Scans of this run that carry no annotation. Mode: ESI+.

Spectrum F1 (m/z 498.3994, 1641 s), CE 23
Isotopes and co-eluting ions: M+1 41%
{"peak_mz": [104.9682, 121.9720, 187.9839, 263.8764, 327.2001, 328.6747, 431.1685], "rel_int": [237, 206, 222, 215, 325, 250, 1000]}

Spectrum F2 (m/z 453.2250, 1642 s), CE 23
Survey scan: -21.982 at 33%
{"peak_mz": [63.0442, 130.8763, 210.9577, 259.0687, 268.8803, 275.9052, 320.6652, 352.8483, 386.7608, 394.0200, 453.2252], "rel_int": [76, 76, 80, 86, 99, 99, 82, 103, 89, 83, 1000]}

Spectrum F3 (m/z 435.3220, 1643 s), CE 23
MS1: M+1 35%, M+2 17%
{"peak_mz": [56.5416, 57.1433, 57.8194, 90.5891, 145.2962, 165.7315, 369.4110, 426.1416], "rel_int": [774, 851, 1000, 938, 868, 772, 883, 788]}

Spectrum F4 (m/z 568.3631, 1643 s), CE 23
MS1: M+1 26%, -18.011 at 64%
{"peak_mz": [74.0754, 75.9667, 80.9993, 88.9307, 236.7832, 308.0254, 361.8041, 412.7893], "rel_int": [1000, 945, 885, 996, 951, 934, 944, 964]}

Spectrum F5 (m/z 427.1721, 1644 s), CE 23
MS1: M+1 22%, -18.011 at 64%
{"peak_mz": [59.9875, 112.9402, 139.1472, 297.9808, 427.1726], "rel_int": [39, 36, 39, 42, 1000]}

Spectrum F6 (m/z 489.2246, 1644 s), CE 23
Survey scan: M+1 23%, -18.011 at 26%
{"peak_mz": [164.0867, 207.2432, 377.1884, 398.6776, 418.9954, 433.2504, 489.2252], "rel_int": [18, 21, 55, 19, 27, 55, 1000]}

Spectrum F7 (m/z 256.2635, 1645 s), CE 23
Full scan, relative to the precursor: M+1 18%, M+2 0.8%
{"peak_mz": [256.2633], "rel_int": [1000]}

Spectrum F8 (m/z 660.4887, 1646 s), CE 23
{"peak_mz": [98.8782, 133.0860, 232.7362, 313.6855, 404.7250, 580.8500], "rel_int": [521, 1000, 567, 562, 574, 533]}

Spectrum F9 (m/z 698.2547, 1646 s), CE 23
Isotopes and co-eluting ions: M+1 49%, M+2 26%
{"peak_mz": [173.8499, 221.0838, 239.0953, 266.9292, 295.1036, 337.0987, 369.1213, 459.4174, 641.2333], "rel_int": [363, 732, 762, 368, 1000, 367, 901, 375, 415]}

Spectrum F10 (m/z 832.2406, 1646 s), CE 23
{"peak_mz": [115.0121, 239.0947, 240.8803, 265.1190, 281.0516, 297.3317, 299.0621, 355.0701, 415.0370, 429.0884, 632.8845], "rel_int": [64, 95, 78, 62, 151, 66, 239, 1000, 180, 167, 81]}

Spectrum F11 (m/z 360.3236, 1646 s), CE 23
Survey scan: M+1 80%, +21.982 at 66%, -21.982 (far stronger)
{"peak_mz": [52.9105, 88.9783, 126.9074, 136.1010, 164.8915, 319.7060, 360.3234], "rel_int": [61, 70, 52, 51, 59, 51, 1000]}

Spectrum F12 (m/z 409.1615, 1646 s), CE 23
{"peak_mz": [53.6186, 53.7854, 90.8290, 97.5089, 98.7531, 102.6037, 114.4886, 131.3384, 149.6702, 409.1623], "rel_int": [65, 71, 66, 60, 65, 63, 66, 73, 67, 1000]}

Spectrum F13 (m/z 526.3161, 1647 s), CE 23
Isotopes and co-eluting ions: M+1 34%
{"peak_mz": [105.8726, 152.1160, 171.9862, 202.0655, 327.2010, 493.9105], "rel_int": [498, 471, 462, 862, 1000, 538]}

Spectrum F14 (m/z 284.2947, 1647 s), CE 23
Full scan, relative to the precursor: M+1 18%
{"peak_mz": [284.2946], "rel_int": [1000]}

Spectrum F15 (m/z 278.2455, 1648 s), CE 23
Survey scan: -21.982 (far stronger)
{"peak_mz": [103.9009, 125.1401, 149.0234, 167.0340, 189.9263, 278.2450], "rel_int": [117, 107, 1000, 249, 115, 609]}

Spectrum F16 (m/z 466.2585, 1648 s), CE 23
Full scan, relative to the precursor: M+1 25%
{"peak_mz": [97.8641, 103.8920, 188.2114, 285.9751, 301.1843, 327.3784, 338.8269, 411.8524], "rel_int": [702, 887, 843, 782, 1000, 843, 891, 834]}

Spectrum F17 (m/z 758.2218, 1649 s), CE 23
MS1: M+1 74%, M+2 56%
{"peak_mz": [149.0453, 167.0557, 184.0731, 221.0848, 225.0435, 239.0946, 281.0514, 299.0617, 341.0191, 355.0701, 359.0284, 415.0364, 429.0887, 503.1073], "rel_int": [106, 85, 167, 128, 106, 199, 394, 1000, 112, 421, 410, 362, 573, 521]}

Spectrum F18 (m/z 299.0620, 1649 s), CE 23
{"peak_mz": [202.0656, 225.1273, 254.1732, 299.0615], "rel_int": [459, 1000, 269, 897]}

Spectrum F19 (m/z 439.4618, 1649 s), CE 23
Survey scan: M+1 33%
{"peak_mz": [163.9152, 186.0840, 235.8308, 244.8942, 281.8789, 327.2720, 361.7274, 364.8042], "rel_int": [858, 847, 883, 884, 975, 1000, 862, 847]}

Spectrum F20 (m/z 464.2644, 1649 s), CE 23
{"peak_mz": [54.6055, 56.3066, 57.4031, 62.8072, 65.6411, 88.2420, 103.2721, 183.5096, 244.9489, 311.7660], "rel_int": [955, 970, 918, 831, 1000, 906, 875, 919, 887, 840]}

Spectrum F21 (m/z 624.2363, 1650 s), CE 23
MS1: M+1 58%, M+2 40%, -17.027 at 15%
{"peak_mz": [81.1018, 91.0145, 113.8462, 134.9331, 157.7994, 163.1669, 171.9387, 173.0878, 202.0657, 220.1613, 289.2869, 317.2937, 509.1575, 563.0938], "rel_int": [496, 460, 633, 478, 511, 542, 596, 590, 1000, 474, 503, 522, 582, 585]}

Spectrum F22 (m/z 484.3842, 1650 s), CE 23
{"peak_mz": [65.9568, 80.8737, 119.9216, 133.0856, 159.8137, 193.0818, 202.0658], "rel_int": [653, 677, 631, 1000, 682, 643, 979]}

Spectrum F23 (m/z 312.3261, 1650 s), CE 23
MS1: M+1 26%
{"peak_mz": [50.0283, 59.0883, 85.0127, 100.1292, 129.0958, 155.1331, 312.3260], "rel_int": [21, 21, 21, 20, 23, 24, 1000]}

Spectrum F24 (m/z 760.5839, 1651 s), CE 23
{"peak_mz": [149.0450, 184.0732, 281.0519, 299.0615, 300.0620, 301.0592, 355.0698, 357.0688, 359.0294, 417.0354, 429.0883, 431.0874, 505.1065, 760.5823], "rel_int": [119, 1000, 179, 477, 168, 198, 132, 167, 146, 185, 133, 240, 214, 230]}

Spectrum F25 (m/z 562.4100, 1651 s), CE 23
{"peak_mz": [84.0764, 306.1707, 313.2219, 490.6953], "rel_int": [973, 906, 866, 1000]}

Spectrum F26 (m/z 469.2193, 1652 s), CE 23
{"peak_mz": [175.8119, 218.9043, 469.2196], "rel_int": [66, 73, 1000]}

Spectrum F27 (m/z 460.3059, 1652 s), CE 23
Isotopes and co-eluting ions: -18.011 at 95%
{"peak_mz": [54.9857, 59.0350, 60.0457, 68.9508, 90.9878, 149.9042, 158.0831, 226.9899, 399.9568, 401.7859, 422.9707], "rel_int": [816, 782, 911, 809, 841, 1000, 807, 885, 777, 902, 859]}

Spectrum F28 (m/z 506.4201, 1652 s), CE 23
{"peak_mz": [123.9608, 186.9267, 358.7735, 446.7712], "rel_int": [1000, 851, 1000, 877]}

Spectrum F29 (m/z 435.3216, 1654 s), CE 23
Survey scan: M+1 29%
{"peak_mz": [53.3298, 68.6449, 89.1988, 91.6452, 109.0729, 117.4253, 123.1807, 123.5735, 185.1522, 369.8384], "rel_int": [869, 871, 788, 794, 854, 827, 965, 793, 1000, 867]}

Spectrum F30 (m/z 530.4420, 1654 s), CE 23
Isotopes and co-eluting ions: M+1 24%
{"peak_mz": [57.0786, 176.8155, 194.9816, 232.9222, 425.3546], "rel_int": [842, 870, 796, 950, 1000]}

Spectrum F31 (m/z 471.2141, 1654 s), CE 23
{"peak_mz": [66.0349, 95.0031, 132.9355, 134.9107, 405.3212, 406.3268, 442.1108, 471.2145], "rel_int": [47, 61, 48, 48, 100, 50, 59, 1000]}

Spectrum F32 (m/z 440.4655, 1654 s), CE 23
{"peak_mz": [90.9072, 180.7885, 284.7803, 351.8206, 423.3296, 435.3301], "rel_int": [757, 766, 837, 845, 1000, 812]}

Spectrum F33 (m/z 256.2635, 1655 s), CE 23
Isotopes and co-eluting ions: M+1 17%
{"peak_mz": [256.2632], "rel_int": [1000]}

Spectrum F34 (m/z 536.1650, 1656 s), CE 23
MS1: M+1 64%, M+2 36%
{"peak_mz": [76.8854, 89.9772, 94.8831, 172.0237, 186.7797, 202.0655, 223.9393, 281.0515, 299.0623, 299.3147, 330.3966, 346.9453, 401.8030, 415.0368], "rel_int": [419, 415, 484, 465, 388, 647, 396, 459, 999, 430, 408, 407, 438, 1000]}

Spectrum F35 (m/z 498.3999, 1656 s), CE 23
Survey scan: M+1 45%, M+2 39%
{"peak_mz": [62.0765, 88.9781, 93.0141, 117.9300, 133.0860, 266.3338, 309.8069, 390.8010, 481.3731], "rel_int": [485, 1000, 548, 566, 576, 600, 654, 543, 738]}

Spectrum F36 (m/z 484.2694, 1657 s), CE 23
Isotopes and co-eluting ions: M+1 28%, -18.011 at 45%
{"peak_mz": [89.0601, 116.0257, 133.0860, 156.1356, 176.0758, 202.9391, 311.2679, 467.3560, 484.2733], "rel_int": [136, 88, 114, 113, 101, 89, 104, 141, 1000]}

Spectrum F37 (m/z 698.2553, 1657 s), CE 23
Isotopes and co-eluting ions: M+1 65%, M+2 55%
{"peak_mz": [100.9433, 108.9095, 133.8881, 139.8609, 239.0953, 295.1029, 369.1230, 479.3658, 486.7041, 497.9515, 545.8785, 565.8500, 590.3508], "rel_int": [453, 453, 477, 492, 890, 1000, 977, 499, 542, 508, 522, 461, 500]}

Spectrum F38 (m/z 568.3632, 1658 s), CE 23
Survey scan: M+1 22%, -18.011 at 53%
{"peak_mz": [86.0514, 290.1126, 315.0632, 334.6667, 368.7177, 481.5737, 554.9445], "rel_int": [1000, 816, 837, 771, 752, 847, 829]}

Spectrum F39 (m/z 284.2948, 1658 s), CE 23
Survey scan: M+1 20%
{"peak_mz": [284.2947], "rel_int": [1000]}

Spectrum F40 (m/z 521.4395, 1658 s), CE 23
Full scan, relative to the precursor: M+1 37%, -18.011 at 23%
{"peak_mz": [132.9586, 135.0867, 145.9612, 262.0763, 390.2183, 430.0486, 444.8215, 453.0922], "rel_int": [893, 709, 671, 762, 1000, 779, 726, 846]}

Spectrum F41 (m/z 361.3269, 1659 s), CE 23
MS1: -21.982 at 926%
{"peak_mz": [226.2635, 262.8630, 361.3266], "rel_int": [65, 53, 1000]}

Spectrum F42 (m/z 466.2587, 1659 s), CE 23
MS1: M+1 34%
{"peak_mz": [103.9884, 215.8122, 222.0997, 288.9559], "rel_int": [891, 960, 888, 1000]}

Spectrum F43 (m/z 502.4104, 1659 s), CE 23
{"peak_mz": [110.9350, 122.0632, 281.0504, 299.0624, 370.2778, 415.0359, 482.5085], "rel_int": [467, 523, 475, 750, 357, 1000, 382]}

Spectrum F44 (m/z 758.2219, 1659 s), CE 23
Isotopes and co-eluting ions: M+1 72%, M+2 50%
{"peak_mz": [149.0451, 184.0731, 221.0848, 225.0427, 239.0956, 281.0509, 299.0615, 341.0185, 355.0698, 359.0288, 415.0368, 429.0885, 503.1075, 758.2212], "rel_int": [135, 195, 203, 106, 179, 370, 1000, 164, 513, 335, 400, 673, 529, 100]}

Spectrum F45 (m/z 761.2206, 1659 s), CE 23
{"peak_mz": [184.0733, 202.0889, 299.0623, 300.0628, 301.0599, 302.0591, 357.0677, 359.0297, 416.0371, 418.0340, 430.0902, 431.0857, 432.0879, 506.1102], "rel_int": [1000, 89, 168, 93, 106, 68, 77, 93, 87, 61, 78, 115, 79, 124]}

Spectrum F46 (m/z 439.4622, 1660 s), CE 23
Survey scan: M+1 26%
{"peak_mz": [51.9822, 122.1241, 290.0187, 346.1355, 430.6721], "rel_int": [906, 824, 1000, 954, 885]}

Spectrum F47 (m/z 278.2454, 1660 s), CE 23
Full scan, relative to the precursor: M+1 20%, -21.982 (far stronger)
{"peak_mz": [148.8602, 149.0238, 161.0332, 196.1709, 278.2451], "rel_int": [277, 337, 203, 251, 1000]}

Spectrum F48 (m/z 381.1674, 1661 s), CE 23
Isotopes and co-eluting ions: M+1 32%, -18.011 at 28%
{"peak_mz": [117.1135, 202.1027, 381.1670], "rel_int": [16, 22, 1000]}

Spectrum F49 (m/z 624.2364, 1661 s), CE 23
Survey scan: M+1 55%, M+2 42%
{"peak_mz": [137.8282, 153.9467, 166.9098, 167.9020, 176.8397, 179.8943, 295.1030, 455.9189], "rel_int": [688, 649, 652, 608, 657, 650, 1000, 678]}

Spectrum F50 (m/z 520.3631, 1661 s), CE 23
{"peak_mz": [101.0215, 116.0463, 200.0452, 300.0636], "rel_int": [948, 1000, 899, 968]}

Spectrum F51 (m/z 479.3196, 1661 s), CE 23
{"peak_mz": [51.8982, 52.9329, 58.8962, 146.1716, 154.8907, 181.0822, 196.8185, 199.2005, 292.2824, 380.7059], "rel_int": [764, 918, 792, 875, 884, 743, 763, 880, 992, 1000]}

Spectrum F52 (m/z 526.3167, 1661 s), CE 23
{"peak_mz": [80.0269, 223.9775, 312.2842, 327.2022, 524.4481], "rel_int": [691, 730, 808, 1000, 837]}

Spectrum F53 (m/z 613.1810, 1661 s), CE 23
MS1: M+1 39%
{"peak_mz": [73.0704, 74.9675, 78.9815, 108.0024, 123.9338, 355.0687, 356.0715, 357.0670, 358.0694, 378.0893, 456.7914], "rel_int": [353, 315, 385, 346, 321, 475, 1000, 1000, 922, 427, 317]}

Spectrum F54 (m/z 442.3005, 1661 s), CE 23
{"peak_mz": [51.9955, 91.9055, 93.9229, 95.9759, 102.9265, 201.0714, 264.0647, 442.2999], "rel_int": [41, 36, 40, 44, 41, 44, 44, 1000]}

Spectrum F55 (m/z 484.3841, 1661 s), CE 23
{"peak_mz": [68.0987, 77.9704, 89.0597, 111.9644, 164.8844, 171.1756, 193.1171, 412.7870, 459.9967], "rel_int": [876, 931, 993, 803, 799, 806, 827, 1000, 939]}

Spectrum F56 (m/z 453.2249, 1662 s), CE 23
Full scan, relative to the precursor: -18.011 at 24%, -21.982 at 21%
{"peak_mz": [74.0245, 185.1336, 453.2237], "rel_int": [70, 73, 1000]}

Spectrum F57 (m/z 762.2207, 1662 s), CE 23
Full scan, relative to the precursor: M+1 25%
{"peak_mz": [80.8712, 80.9479, 128.9867, 180.8805, 184.0733, 267.2061, 301.0584, 313.6840, 350.0620, 451.2989, 577.5181], "rel_int": [187, 403, 191, 197, 1000, 220, 263, 190, 205, 257, 921]}

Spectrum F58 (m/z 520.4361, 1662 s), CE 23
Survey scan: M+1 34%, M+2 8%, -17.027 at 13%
{"peak_mz": [82.0823, 109.9379, 113.0514, 136.1248, 300.0614, 448.1359, 493.2285], "rel_int": [750, 917, 743, 782, 1000, 794, 933]}

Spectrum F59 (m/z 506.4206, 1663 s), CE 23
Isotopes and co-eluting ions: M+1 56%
{"peak_mz": [146.9497, 228.1688, 357.0854, 372.9667, 419.9969, 442.9925], "rel_int": [950, 1000, 893, 852, 946, 897]}

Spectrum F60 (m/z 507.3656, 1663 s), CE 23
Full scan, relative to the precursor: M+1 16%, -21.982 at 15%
{"peak_mz": [109.8503, 230.9210, 270.9726, 507.3654], "rel_int": [35, 31, 29, 1000]}

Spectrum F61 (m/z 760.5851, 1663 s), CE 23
{"peak_mz": [184.0732, 281.0523, 299.0616, 300.0625, 301.0587, 355.0705, 359.0293, 361.0270, 417.0362, 430.0897, 431.0881, 504.1084, 505.1065, 760.5858], "rel_int": [1000, 209, 555, 285, 307, 256, 205, 186, 213, 198, 275, 152, 292, 160]}

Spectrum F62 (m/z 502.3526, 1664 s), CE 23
{"peak_mz": [75.9139, 128.9883, 240.8265, 281.0508, 299.0617, 359.0286, 415.0368], "rel_int": [401, 440, 389, 506, 729, 681, 1000]}

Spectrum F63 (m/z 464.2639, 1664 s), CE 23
{"peak_mz": [139.8931, 150.0335, 226.0645, 239.8608, 244.1280, 294.2299, 295.3684, 319.9604, 363.7992, 381.8577, 454.2116], "rel_int": [860, 826, 941, 868, 866, 917, 861, 1000, 913, 898, 888]}

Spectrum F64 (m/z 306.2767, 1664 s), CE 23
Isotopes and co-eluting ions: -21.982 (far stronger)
{"peak_mz": [59.9162, 68.9371, 202.0655, 202.0890, 269.9793, 288.1776, 306.2774], "rel_int": [246, 230, 465, 481, 298, 315, 1000]}

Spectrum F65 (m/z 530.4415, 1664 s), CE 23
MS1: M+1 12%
{"peak_mz": [57.9572, 65.0812, 81.8363, 89.6865, 94.3429, 105.7334, 160.2645, 197.6963, 210.4604, 233.3290, 246.6708, 310.4007, 432.4230], "rel_int": [747, 844, 670, 849, 729, 726, 976, 1000, 743, 733, 893, 834, 935]}

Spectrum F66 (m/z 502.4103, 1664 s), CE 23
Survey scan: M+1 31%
{"peak_mz": [134.9062, 167.0553, 221.0835, 276.0890, 276.1470, 281.0504, 299.0616, 344.9774, 359.0279, 415.0359], "rel_int": [268, 407, 242, 281, 249, 361, 1000, 328, 320, 694]}

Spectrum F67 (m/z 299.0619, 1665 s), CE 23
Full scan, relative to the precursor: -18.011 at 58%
{"peak_mz": [87.0894, 152.0338, 216.8988, 225.1270, 299.0624], "rel_int": [438, 362, 406, 703, 1000]}

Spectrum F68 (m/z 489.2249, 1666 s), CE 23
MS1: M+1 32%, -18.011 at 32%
{"peak_mz": [66.9817, 235.2878, 330.9888, 377.1889, 418.9966, 433.2508, 457.7279, 489.2250], "rel_int": [22, 19, 23, 27, 44, 74, 23, 1000]}

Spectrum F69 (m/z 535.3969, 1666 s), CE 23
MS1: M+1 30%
{"peak_mz": [103.0107, 131.9697, 159.8301, 217.0683, 299.0629, 535.3970], "rel_int": [49, 54, 51, 51, 88, 1000]}

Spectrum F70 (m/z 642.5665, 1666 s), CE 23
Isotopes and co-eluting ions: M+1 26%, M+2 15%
{"peak_mz": [84.0626, 98.1595, 113.7015, 177.1109], "rel_int": [885, 1000, 876, 904]}

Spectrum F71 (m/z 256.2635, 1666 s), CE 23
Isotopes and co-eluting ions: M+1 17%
{"peak_mz": [256.1848, 256.2633], "rel_int": [6, 1000]}

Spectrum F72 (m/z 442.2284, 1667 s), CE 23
{"peak_mz": [104.8538, 136.8368, 164.0941, 220.8866, 350.3759, 406.0262, 442.2279], "rel_int": [50, 44, 50, 53, 51, 57, 1000]}

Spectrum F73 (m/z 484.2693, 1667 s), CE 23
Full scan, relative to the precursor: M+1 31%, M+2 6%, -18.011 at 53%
{"peak_mz": [66.0023, 128.0127, 135.0878, 329.1996, 467.3575, 484.2743], "rel_int": [140, 136, 135, 145, 211, 1000]}

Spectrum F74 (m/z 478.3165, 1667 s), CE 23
{"peak_mz": [50.9891, 58.9871, 117.0788, 354.8118, 474.2116], "rel_int": [883, 809, 1000, 875, 931]}

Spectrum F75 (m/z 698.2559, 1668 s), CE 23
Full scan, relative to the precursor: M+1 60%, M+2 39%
{"peak_mz": [88.9780, 221.0847, 222.0062, 239.0953, 250.1561, 259.7835, 295.1032, 369.1224, 388.0839, 462.3319, 494.3361, 571.8423, 671.3306], "rel_int": [684, 874, 447, 813, 422, 482, 1000, 696, 457, 550, 497, 450, 467]}

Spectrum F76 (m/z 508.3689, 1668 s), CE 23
{"peak_mz": [109.9053, 242.9406, 260.0477, 294.3659, 298.6818, 302.2342, 322.7091, 415.8584, 438.7379, 508.3689], "rel_int": [49, 50, 48, 47, 48, 59, 54, 52, 60, 1000]}

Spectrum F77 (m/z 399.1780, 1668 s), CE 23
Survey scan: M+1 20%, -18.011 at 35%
{"peak_mz": [83.0378, 134.1175, 295.1498, 381.3561, 399.1776], "rel_int": [8, 24, 7, 11, 1000]}

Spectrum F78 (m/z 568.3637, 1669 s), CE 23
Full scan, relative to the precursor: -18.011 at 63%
{"peak_mz": [60.9307, 68.0943, 98.3300, 104.1599, 130.2907, 137.2725, 151.8008, 184.1217, 233.3584, 298.3976], "rel_int": [851, 796, 800, 773, 1000, 999, 818, 820, 815, 785]}

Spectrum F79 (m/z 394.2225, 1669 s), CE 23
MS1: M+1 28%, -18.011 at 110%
{"peak_mz": [61.9255, 88.9782, 247.9635], "rel_int": [926, 1000, 979]}

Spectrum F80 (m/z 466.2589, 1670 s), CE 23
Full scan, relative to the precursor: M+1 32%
{"peak_mz": [95.0515, 100.9500, 167.0411, 243.2176, 259.1811, 267.7422], "rel_int": [930, 937, 955, 861, 1000, 913]}

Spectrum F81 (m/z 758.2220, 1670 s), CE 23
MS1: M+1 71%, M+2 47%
{"peak_mz": [149.0450, 167.0555, 184.0738, 221.0846, 225.0438, 239.0947, 281.0509, 299.0617, 341.0182, 355.0698, 359.0284, 415.0371, 429.0888, 503.1074], "rel_int": [160, 84, 112, 140, 127, 188, 355, 1000, 142, 482, 371, 409, 657, 561]}

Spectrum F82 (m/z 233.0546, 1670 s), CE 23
{"peak_mz": [88.9781, 159.0014, 233.0545], "rel_int": [175, 96, 1000]}

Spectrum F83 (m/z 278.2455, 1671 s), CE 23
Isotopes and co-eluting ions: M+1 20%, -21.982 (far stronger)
{"peak_mz": [52.9620, 106.9636, 118.1175, 149.0228, 150.8234, 234.2984, 275.0208, 278.2456], "rel_int": [358, 267, 267, 390, 240, 305, 251, 1000]}

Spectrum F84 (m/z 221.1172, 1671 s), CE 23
{"peak_mz": [63.9338, 71.9336, 77.1047, 90.9765, 195.8195, 221.1171], "rel_int": [51, 55, 53, 273, 62, 1000]}

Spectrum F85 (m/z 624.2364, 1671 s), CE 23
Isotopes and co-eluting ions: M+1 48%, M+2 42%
{"peak_mz": [87.1116, 115.8741, 213.1291, 297.9741, 337.7061], "rel_int": [1000, 937, 981, 974, 893]}

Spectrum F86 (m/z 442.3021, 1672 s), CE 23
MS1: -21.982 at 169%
{"peak_mz": [79.0944, 82.9360, 85.0484, 190.1593, 202.0656, 206.8915, 356.4042, 418.5070, 442.3003], "rel_int": [70, 76, 65, 75, 132, 79, 73, 71, 1000]}

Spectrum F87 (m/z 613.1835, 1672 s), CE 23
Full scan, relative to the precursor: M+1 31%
{"peak_mz": [109.8601, 217.0104, 258.8676, 303.9111, 356.0703, 357.0660, 358.0673, 390.1033, 422.0367, 431.8126, 476.2645, 534.5312], "rel_int": [271, 291, 330, 425, 851, 764, 1000, 343, 316, 316, 314, 318]}

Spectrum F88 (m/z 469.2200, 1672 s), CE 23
{"peak_mz": [76.9254, 110.0569, 469.2200], "rel_int": [117, 128, 1000]}

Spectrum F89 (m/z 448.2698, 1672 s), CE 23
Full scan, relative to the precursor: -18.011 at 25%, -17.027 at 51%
{"peak_mz": [72.9271, 149.0840, 173.0241, 236.1134, 242.7291], "rel_int": [1000, 849, 873, 875, 922]}

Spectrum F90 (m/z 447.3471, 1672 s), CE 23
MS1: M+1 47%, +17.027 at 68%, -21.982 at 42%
{"peak_mz": [51.9048, 64.0897, 68.9873, 80.0024, 90.0505, 161.0580, 208.8186, 401.9740, 429.1464], "rel_int": [387, 301, 295, 309, 272, 351, 319, 374, 1000]}

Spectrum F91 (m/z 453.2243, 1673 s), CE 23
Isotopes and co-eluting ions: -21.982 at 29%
{"peak_mz": [51.9114, 68.9714, 176.0601, 187.2018, 224.0760, 278.1184, 441.3169, 453.2240], "rel_int": [132, 114, 112, 124, 117, 118, 122, 1000]}

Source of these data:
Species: Homo sapiens
Instrument: Thermo Orbitrap Exploris 240
Study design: Human fibroblasts were infected with HCMV or mock-infected and fed a deuterium-labeled LPC(17:0) tracer or ethanol vehicle. Lipids were extracted at 24, 48 and 72 hours post infection to measure PC synthesis via the Lands cycle.
This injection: material: cultured fibroblast cells; treatment: HCMV infection (TB40/E-GFP); strain: HFF-hTERT fibroblasts; time: 48 hours post infection
Project: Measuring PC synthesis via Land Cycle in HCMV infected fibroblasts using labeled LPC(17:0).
